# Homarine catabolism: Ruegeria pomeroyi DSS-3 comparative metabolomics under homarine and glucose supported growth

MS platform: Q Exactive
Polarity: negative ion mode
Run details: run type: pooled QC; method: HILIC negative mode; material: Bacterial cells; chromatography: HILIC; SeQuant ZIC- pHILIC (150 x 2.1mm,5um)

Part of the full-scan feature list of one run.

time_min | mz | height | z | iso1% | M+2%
24.11 | 110.0348 | 6.5e5 | - | - | -
24.11 | 123.0188 | 4.7e5 | - | - | -
24.14 | 119.0238 | 6.2e5 | - | - | -
24.14 | 123.0552 | 4.5e5 | - | - | -
24.15 | 85.0030 | 4.5e5 | - | - | -
24.15 | 80.9639 | 6.3e5 | - | - | -
24.16 | 97.0394 | 7.8e5 | - | - | -
24.17 | 121.0395 | 7.6e5 | - | - | -
24.17 | 119.0238 | 6.5e5 | - | - | -
24.18 | 84.0078 | 4.1e5 | - | - | -
24.25 | 97.0394 | 8.0e5 | - | - | -
24.25 | 110.0350 | 5.4e5 | - | - | -
24.25 | 85.0030 | 5.2e5 | - | - | -
24.26 | 121.0395 | 8.2e5 | - | - | -
24.26 | 80.9639 | 6.8e5 | - | - | -
24.26 | 94.9917 | 6.0e5 | - | - | -
24.29 | 85.0030 | 5.1e5 | - | - | -
24.30 | 80.9639 | 6.9e5 | - | - | -
24.30 | 119.0238 | 6.8e5 | - | - | -
24.30 | 97.0394 | 8.3e5 | - | - | -
24.31 | 118.0398 | 4.1e5 | - | - | -
24.32 | 106.0398 | 4.0e6 | 1 | 6 | -
24.32 | 91.0289 | 2.0e6 | - | - | -
24.32 | 148.0506 | 1.2e6 | 1 | 8 | -
24.32 | 90.9701 | 8.3e5 | - | - | -
24.32 | 93.0081 | 7.7e5 | - | - | -
24.32 | 94.9917 | 6.8e5 | - | - | -
24.32 | 138.0297 | 5.7e5 | - | - | -
24.32 | 139.0502 | 5.4e5 | 1 | 9 | -
24.32 | 123.0552 | 4.4e5 | - | - | -
24.32 | 81.0445 | 6.0e5 | - | - | -
24.32 | 82.0398 | 3.9e5 | - | - | -
24.34 | 72.0078 | 4.5e5 | - | - | -
24.34 | 110.0347 | 7.2e5 | - | - | -
24.34 | 150.0298 | 5.3e5 | - | - | -
24.35 | 164.0456 | 6.3e5 | - | - | -
24.35 | 120.0555 | 4.1e5 | - | - | -
24.35 | 92.0241 | 1.8e6 | - | - | -
24.35 | 105.0445 | 6.4e5 | - | - | -
24.35 | 163.0615 | 5.5e5 | - | - | -
24.35 | 150.0662 | 4.5e5 | - | - | -
24.37 | 136.0505 | 1.8e6 | - | - | -
24.37 | 134.0348 | 1.2e6 | 1 | 7 | -
24.37 | 90.9701 | 8.1e5 | - | - | -
24.37 | 83.0238 | 6.2e6 | - | - | -
24.37 | 109.0395 | 4.8e6 | - | - | -
24.37 | 82.0285 | 1.5e6 | - | - | -
24.37 | 66.0085 | 1.2e6 | - | - | -
24.37 | 137.0345 | 1.0e6 | - | - | -
24.37 | 72.9918 | 8.0e5 | - | - | -
24.37 | 123.0188 | 7.0e5 | - | - | -
24.37 | 81.0445 | 6.4e5 | - | - | -
24.37 | 140.0454 | 5.9e5 | 1 | 9 | 12
24.37 | 84.0078 | 4.9e5 | - | - | -
24.37 | 94.0285 | 4.6e5 | 1 | 7 | -
24.37 | 149.0458 | 4.2e5 | - | - | -
24.42 | 122.0348 | 2.3e6 | - | - | -
24.42 | 125.0344 | 1.5e6 | - | - | -
24.42 | 96.0078 | 1.4e6 | - | - | -
24.42 | 108.0191 | 1.2e6 | - | - | -
24.42 | 121.0395 | 9.4e5 | - | - | -
24.42 | 93.0081 | 8.2e5 | - | - | -
24.42 | 123.0188 | 7.2e5 | - | - | -
24.42 | 124.0504 | 6.6e5 | - | - | -
24.42 | 110.0235 | 5.0e5 | - | - | -
24.42 | 127.0501 | 4.8e5 | - | - | -
24.42 | 141.0295 | 4.6e5 | 1 | 6 | -
24.42 | 90.0085 | 4.4e5 | - | - | -
24.42 | 120.0191 | 4.2e5 | - | - | -
24.43 | 95.0238 | 1.6e6 | - | - | -
24.43 | 152.0455 | 7.4e5 | - | - | -
24.45 | 97.0394 | 8.6e5 | - | - | -
24.45 | 81.0445 | 6.0e5 | - | - | -
24.45 | 72.0078 | 4.5e5 | - | - | -
24.46 | 123.0552 | 4.4e5 | - | - | -
24.48 | 90.9701 | 7.9e5 | - | - | -
24.48 | 84.0078 | 5.1e5 | - | - | -
24.49 | 76.0027 | 4.3e5 | - | - | -
24.53 | 94.9793 | 1.5e6 | - | - | -
24.53 | 85.0030 | 6.5e5 | - | - | -
24.53 | 72.0078 | 4.1e5 | - | - | -
24.54 | 90.9701 | 8.4e5 | - | - | -
24.56 | 97.0394 | 8.4e5 | - | - | -
24.56 | 80.9639 | 7.5e5 | - | - | -
24.56 | 119.0239 | 7.2e5 | - | - | -
24.57 | 124.0504 | 5.9e5 | - | - | -
24.58 | 97.0394 | 8.9e5 | - | - | -
24.58 | 119.0238 | 6.8e5 | - | - | -
24.58 | 81.0445 | 6.0e5 | - | - | -
24.58 | 166.0612 | 5.0e5 | - | - | -
24.58 | 72.0078 | 4.7e5 | - | - | -
24.59 | 94.9793 | 1.5e6 | - | - | -
24.61 | 97.0394 | 8.4e5 | - | - | -
24.62 | 94.9793 | 1.4e6 | - | - | -
24.63 | 121.0395 | 8.5e5 | - | - | -
24.63 | 123.0188 | 6.7e5 | - | - | -
24.64 | 114.0184 | 8.6e5 | - | - | -
24.64 | 72.9918 | 8.5e5 | - | - | -
24.64 | 84.0078 | 5.3e5 | - | - | -
24.65 | 97.0394 | 8.8e5 | - | - | -
